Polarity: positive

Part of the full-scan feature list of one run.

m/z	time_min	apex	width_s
467.346	11.97	1.3e1	3
424.364	11.98	3.6e1	5
381.329	11.98	1.6e1	3
242.893	11.98	6.1e0	4
291.260	11.99	2.1e1	10
201.006	11.99	1.1e1	5
529.405	11.99	7.1e0	3
102.510	11.99	4.1e0	3
572.440	12.00	1.1e1	6
157.084	12.00	4.1e0	4
338.346	12.00	4.1e0	2
507.270	12.01	9.1e0	4
101.012	12.01	6.0e0	4
139.987	12.02	3.3e1	5
455.377	12.02	7.1e0	4
126.973	12.02	6.0e0	3
396.335	12.02	4.2e1	14
140.996	12.02	2.3e1	13
393.327	12.02	1.5e1	3
142.994	12.02	1.1e1	6
158.008	12.02	9.5e0	5
101.510	12.02	9.1e0	14
597.278	12.02	7.1e0	4
454.301	12.03	3.6e1	13
128.956	12.03	2.2e1	9
579.294	12.03	2.1e1	12
415.306	12.03	2.1e1	6
489.344	12.03	1.8e1	3
114.017	12.03	6.1e0	3
143.963	12.04	3.0e1	6
186.961	12.04	1.8e1	3
482.400	12.04	6.1e0	3
397.333	12.05	1.3e1	3
145.962	12.05	1.3e1	6
278.202	12.05	4.1e0	4
499.400	12.06	1.1e1	5
158.969	12.07	2.6e1	4
112.519	12.07	2.1e1	10
410.350	12.08	4.2e1	11
137.965	12.08	1.5e1	4
124.963	12.08	5.1e0	4
100.512	12.09	3.8e1	4
423.328	12.10	1.9e1	6
440.353	12.11	4.3e1	6
336.303	12.11	2.8e1	5
102.510	12.11	5.1e0	4
586.477	12.11	3.0e0	4
291.258	12.12	2.4e1	5
402.296	12.12	1.4e1	7
156.999	12.12	9.1e0	4
371.284	12.13	2.6e1	3
142.991	12.13	1.3e1	5
411.348	12.13	1.1e1	6
183.980	12.13	6.4e0	5
313.238	12.14	1.7e1	3
458.336	12.14	7.1e0	5
101.013	12.14	6.1e0	7
410.355	12.15	3.9e1	3
440.363	12.15	3.7e1	3
102.099	12.15	6.1e0	6
144.987	12.16	1.0e1	6
381.340	12.16	9.9e0	3
101.010	12.16	7.1e0	6
149.030	12.16	6.1e0	3
297.131	12.16	5.1e0	4
579.282	12.17	1.5e1	5
129.958	12.17	3.0e0	4
367.345	12.18	1.6e1	5
295.229	12.18	8.1e0	6
102.092	12.19	8.1e0	4
113.019	12.20	2.1e1	28
243.889	12.20	1.4e1	5
107.075	12.20	9.1e0	4
598.318	12.20	4.1e0	3
100.512	12.22	3.9e1	4
454.287	12.22	1.8e1	5
188.978	12.23	7.1e0	5
113.967	12.24	3.8e1	8
186.982	12.24	2.4e1	5
201.008	12.24	1.2e1	2
112.962	12.24	6.1e0	6
142.993	12.24	1.1e1	4
125.968	12.24	1.1e1	8
102.095	12.24	1.1e1	6
100.015	12.24	8.1e0	4
130.008	12.24	4.1e0	3
349.296	12.25	1.3e1	4
489.258	12.25	5.1e0	4
158.002	12.26	9.5e0	6
110.521	12.26	8.1e0	6
480.339	12.26	4.6e0	4
167.988	12.26	4.1e0	5
102.511	12.26	3.0e0	9
138.969	12.27	1.2e1	5
165.994	12.27	1.2e1	5
184.990	12.30	3.5e1	5
130.968	12.30	1.2e1	14
101.007	12.31	5.1e0	4
102.505	12.31	5.1e0	5
158.962	12.32	2.2e1	3
